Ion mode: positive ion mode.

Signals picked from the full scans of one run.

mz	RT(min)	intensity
622.623	16.24	7.6e1
636.642	16.24	7.0e1
646.619	16.24	6.7e1
610.615	16.25	6.5e1
592.579	16.29	9.2e1
630.587	16.29	6.5e1
590.560	16.30	6.9e1
650.652	16.31	7.0e1
564.547	16.32	7.5e1
618.590	16.33	8.2e1
604.572	16.35	7.0e1
636.635	16.35	7.2e1
648.634	16.36	7.6e1
608.609	16.37	8.6e1
622.623	16.38	7.7e1
101.070	16.41	1.3e2
596.602	16.41	6.9e1
582.589	16.41	6.9e1
610.183	16.42	1.1e2
634.631	16.42	6.5e1
590.560	16.42	6.4e1
648.642	16.44	6.8e1
608.608	16.45	7.5e1
620.603	16.46	9.3e1
576.545	16.46	7.0e1
638.655	16.51	6.4e1
552.548	16.52	7.0e1
620.611	16.57	8.1e1
608.601	16.59	8.2e1
604.577	16.60	8.4e1
636.635	16.60	7.0e1
622.623	16.62	8.1e1
803.543	16.65	2.9e2
149.023	16.65	1.5e2
552.540	16.65	6.8e1
413.261	16.66	1.3e3
391.281	16.66	4.7e2
279.159	16.66	6.7e1
783.574	16.68	6.4e1
393.295	16.68	3.0e2
620.604	16.68	7.6e1
662.648	16.69	6.6e1
664.666	16.70	6.5e1
226.952	16.73	6.7e1
606.591	16.74	8.2e1
537.168	16.79	6.7e1
552.541	16.79	7.2e1
536.163	16.80	1.1e2
646.620	16.80	7.3e1
568.580	16.81	6.9e1
582.590	16.83	7.5e1
622.618	16.83	7.5e1
638.649	16.86	6.4e1
622.627	16.90	7.8e1
618.590	16.91	7.9e1
566.560	16.91	7.3e1
610.624	16.93	6.7e1
622.614	16.94	7.6e1
265.966	16.95	6.5e1
957.560	16.97	9.0e1
338.312	16.99	2.6e3
675.672	16.99	6.2e2
954.619	16.99	6.6e1
339.332	17.00	1.9e3
338.874	17.00	5.1e2
959.566	17.00	4.7e2
340.356	17.00	4.3e2
250.175	17.00	4.3e2
321.312	17.00	3.7e2
338.779	17.00	1.9e2
266.172	17.00	1.5e2
340.027	17.00	1.5e2
360.324	17.00	1.1e2
406.322	17.01	1.1e2
312.324	17.01	1.4e2
632.609	17.03	7.0e1
660.645	17.03	6.6e1
933.515	17.05	9.0e1
607.596	17.06	7.1e1
893.484	17.06	6.8e1
638.638	17.06	8.2e1
582.588	17.06	8.1e1
664.657	17.06	7.9e1
665.659	17.06	6.7e1
648.628	17.07	8.7e1
674.642	17.07	7.5e1
609.614	17.07	6.8e1
636.638	17.08	9.9e1
568.578	17.08	7.4e1
368.388	17.08	7.2e1
419.314	17.09	1.9e2
646.627	17.09	1.0e2
650.651	17.09	1.0e2
660.632	17.09	9.7e1
602.557	17.09	7.1e1
685.433	17.10	4.4e2
441.296	17.10	3.0e2
663.454	17.10	1.7e2
742.497	17.10	1.2e2
750.518	17.11	8.0e2
764.535	17.11	4.3e2
708.510	17.11	2.6e2
763.517	17.11	2.3e2
694.496	17.11	1.3e2
747.524	17.11	9.2e1
638.652	17.11	6.8e1
672.643	17.12	7.3e1
606.591	17.12	1.2e2
596.607	17.12	8.9e1
610.619	17.12	8.8e1
158.965	17.12	6.3e1
568.572	17.13	8.8e1
265.962	17.13	8.2e1
619.593	17.13	7.2e1
635.617	17.13	7.2e1
554.556	17.13	7.1e1
649.642	17.13	6.6e1
574.528	17.13	6.3e1
536.511	17.14	6.6e1
706.700	17.14	6.4e1
595.590	17.15	6.6e1
678.683	17.16	7.5e1
621.606	17.16	6.6e1
609.604	17.16	6.5e1
676.666	17.17	7.6e1
594.588	17.17	1.2e2
672.628	17.17	7.1e1
644.607	17.17	6.9e1
443.316	17.17	6.7e1
648.634	17.18	9.5e1
652.650	17.18	9.0e1
605.574	17.18	8.4e1
704.693	17.18	6.4e1
622.621	17.19	1.2e2
618.590	17.19	1.1e2
664.665	17.19	8.7e1
550.528	17.19	7.7e1
568.578	17.19	7.5e1
607.591	17.19	7.4e1
562.530	17.19	7.3e1
676.653	17.20	8.9e1
623.615	17.21	8.6e1
624.632	17.21	8.5e1
658.613	17.21	7.4e1
651.639	17.21	6.8e1
564.544	17.22	8.4e1
690.675	17.22	8.2e1
637.635	17.22	7.5e1
645.604	17.22	7.3e1
635.624	17.22	7.2e1
644.596	17.23	8.0e1
616.575	17.23	7.3e1
604.575	17.24	9.8e1
582.589	17.24	8.9e1
594.596	17.25	1.2e2
580.575	17.25	1.1e2
648.637	17.25	1.1e2
650.649	17.25	9.5e1
616.568	17.25	9.0e1
638.647	17.25	8.1e1
660.623	17.25	7.7e1
609.608	17.25	7.0e1
636.634	17.26	1.1e2
421.329	17.26	1.0e2
630.588	17.26	8.1e1
540.547	17.26	7.3e1
633.601	17.26	7.2e1
704.684	17.26	6.5e1
592.576	17.27	1.2e2
634.622	17.27	1.1e2
578.559	17.27	1.1e2
688.663	17.27	7.4e1
652.656	17.27	7.3e1
608.605	17.28	1.2e2
660.634	17.28	8.4e1
593.566	17.28	7.4e1
579.554	17.28	6.8e1
576.544	17.28	8.7e1
647.615	17.28	6.8e1
664.657	17.29	9.5e1
591.556	17.29	6.5e1
421.327	17.31	9.1e1
631.583	17.31	7.0e1
621.431	17.32	4.6e2
646.624	17.32	8.7e1
550.535	17.32	7.8e1
603.551	17.32	6.7e1
620.607	17.33	1.1e2
581.574	17.33	8.2e1
649.634	17.33	7.6e1
617.569	17.33	6.4e1
602.555	17.35	7.7e1
538.527	17.35	7.3e1
633.604	17.35	6.8e1
624.624	17.36	1.0e2
609.605	17.36	6.9e1
674.649	17.38	8.7e1
652.663	17.38	7.5e1
700.658	17.38	6.7e1
644.601	17.39	8.4e1
550.525	17.39	7.6e1
635.618	17.39	7.0e1
702.671	17.39	6.8e1
648.639	17.39	9.9e1
579.550	17.39	8.1e1
593.578	17.39	7.7e1
633.610	17.39	7.4e1
595.587	17.40	6.8e1
554.568	17.40	6.5e1
632.605	17.41	1.0e2
566.560	17.42	9.4e1
564.540	17.42	8.7e1
623.627	17.42	6.9e1
621.602	17.42	6.9e1
595.594	17.42	6.7e1
622.433	17.43	1.5e2
676.660	17.43	1.0e2
692.696	17.43	7.8e1
797.516	17.44	4.1e3
771.465	17.44	4.7e2
792.560	17.44	3.9e2
821.538	17.44	3.7e2
865.503	17.44	2.8e2
691.402	17.44	2.7e2
613.488	17.44	1.6e2
793.440	17.44	1.2e2
604.572	17.44	9.5e1
904.512	17.44	8.8e1
813.492	17.44	8.5e1
833.460	17.44	7.0e1
615.537	17.44	6.6e1
731.437	17.44	3.1e2
753.404	17.44	1.6e2
1021.639	17.44	1.6e2
634.627	17.44	1.1e2
582.591	17.44	1.0e2
608.601	17.45	1.1e2
594.591	17.45	1.1e2
578.560	17.45	9.2e1
538.532	17.45	7.9e1
593.572	17.45	6.6e1
661.641	17.45	6.6e1
646.618	17.46	9.8e1
630.590	17.46	7.2e1
656.604	17.46	6.5e1
672.635	17.47	7.2e1
581.569	17.47	6.8e1
620.604	17.48	1.1e2
610.618	17.48	1.1e2
590.559	17.48	9.0e1
638.654	17.48	8.3e1
622.443	17.48	7.8e1
648.639	17.49	1.1e2
634.618	17.49	1.1e2
552.544	17.50	7.6e1
554.560	17.50	7.0e1
608.608	17.50	1.2e2
662.646	17.50	9.6e1
660.629	17.50	9.2e1
568.576	17.50	8.3e1
678.674	17.50	7.9e1
621.602	17.50	7.5e1
616.571	17.50	7.2e1
652.646	17.51	9.0e1
666.651	17.51	8.5e1
624.637	17.51	7.8e1
647.622	17.51	7.1e1
658.618	17.51	7.0e1
536.514	17.51	6.8e1
664.655	17.52	9.4e1
690.673	17.52	7.8e1
564.547	17.53	8.4e1
619.589	17.53	7.1e1
588.543	17.53	7.0e1
702.681	17.53	6.7e1
592.575	17.55	1.2e2
582.593	17.55	7.9e1
678.662	17.55	7.9e1
607.596	17.55	7.5e1
635.627	17.55	7.0e1
666.667	17.55	9.3e1
602.560	17.55	7.2e1
688.658	17.55	7.1e1
548.514	17.55	6.5e1
647.611	17.56	7.0e1
616.563	17.56	6.7e1
602.552	17.56	6.5e1
688.648	17.56	6.3e1
630.582	17.57	6.9e1
550.526	17.57	6.8e1
664.649	17.58	9.1e1
676.670	17.59	6.3e1
171.184	17.60	2.5e2
100.111	17.60	1.5e2
638.641	17.60	7.6e1
562.527	17.60	6.6e1
144.981	17.61	3.1e2
146.980	17.61	1.5e2
103.956	17.61	9.5e1
674.649	17.64	6.6e1
690.661	17.65	7.1e1
362.926	17.66	1.7e2
652.645	17.66	6.4e1
702.864	17.67	2.1e2
634.873	17.67	1.6e2
680.658	17.67	7.0e1
498.899	17.68	1.7e2
838.834	17.68	1.5e2
974.807	17.68	9.6e1
610.606	17.68	8.7e1
633.602	17.68	6.3e1
226.951	17.69	3.6e2
566.885	17.69	1.9e2
618.589	17.69	8.9e1
1110.795	17.69	6.4e1
430.911	17.70	2.9e2
702.857	17.70	1.7e2
770.845	17.70	1.6e2
265.962	17.70	1.3e2
802.783	17.70	7.3e1
638.647	17.70	7.3e1
1110.780	17.70	6.7e1
1246.763	17.70	6.5e1
722.676	17.70	6.3e1
906.823	17.71	1.2e2
660.631	17.71	8.1e1
646.622	17.71	7.9e1
676.656	17.72	8.4e1
1042.802	17.72	8.0e1
664.658	17.72	8.4e1
564.539	17.72	6.9e1
645.607	17.72	6.5e1
469.924	17.73	7.8e1
650.636	17.74	9.5e1
595.586	17.74	8.0e1
680.671	17.74	6.6e1
537.913	17.74	6.5e1
656.603	17.74	6.4e1
594.581	17.75	8.8e1
619.580	17.75	6.8e1
581.573	17.75	6.5e1
741.876	17.75	6.4e1
651.645	17.76	6.7e1
635.612	17.76	6.7e1
620.600	17.77	1.1e2
608.600	17.77	1.0e2
648.637	17.77	9.5e1
650.647	17.77	8.8e1
593.575	17.77	6.5e1
596.602	17.78	8.8e1
578.560	17.78	8.6e1
624.625	17.78	8.2e1
631.578	17.78	6.4e1
666.676	17.78	7.1e1
582.592	17.78	7.0e1
658.608	17.78	6.8e1
552.547	17.79	7.6e1
490.814	17.81	4.8e2
449.789	17.81	3.3e2
453.783	17.81	3.1e2
486.819	17.81	1.2e2
149.955	17.82	2.5e2
151.952	17.82	1.6e2
115.966	17.82	1.2e2
223.988	17.82	1.1e2
102.032	17.82	9.8e1
284.908	17.83	9.5e1
117.960	17.83	6.6e1
243.884	17.83	2.5e2
282.911	17.84	1.1e2
270.886	17.84	8.5e1
165.984	17.85	7.9e1
239.890	17.87	7.0e1
241.882	17.88	5.1e2
313.811	17.88	9.2e1
313.815	17.88	9.6e1
254.914	17.88	9.0e1
341.808	17.88	8.9e1
353.830	17.88	7.6e1
396.737	17.88	7.4e1
213.888	17.89	9.1e1
303.884	17.91	8.5e1
158.960	17.92	4.1e2
110.017	17.93	1.8e2
128.952	17.93	1.7e2
186.957	17.93	1.6e2
130.966	17.94	2.7e2
234.947	17.98	1.4e2
154.990	17.99	1.7e2
193.921	18.01	1.1e2
114.967	18.04	6.4e1
113.961	18.05	5.8e2
111.972	18.07	1.0e2
139.967	18.07	7.5e1
246.862	18.17	1.2e2
141.956	18.19	5.9e2
111.968	18.21	6.4e1
139.965	18.23	7.7e1
142.962	18.24	7.1e1
118.943	18.69	7.1e1
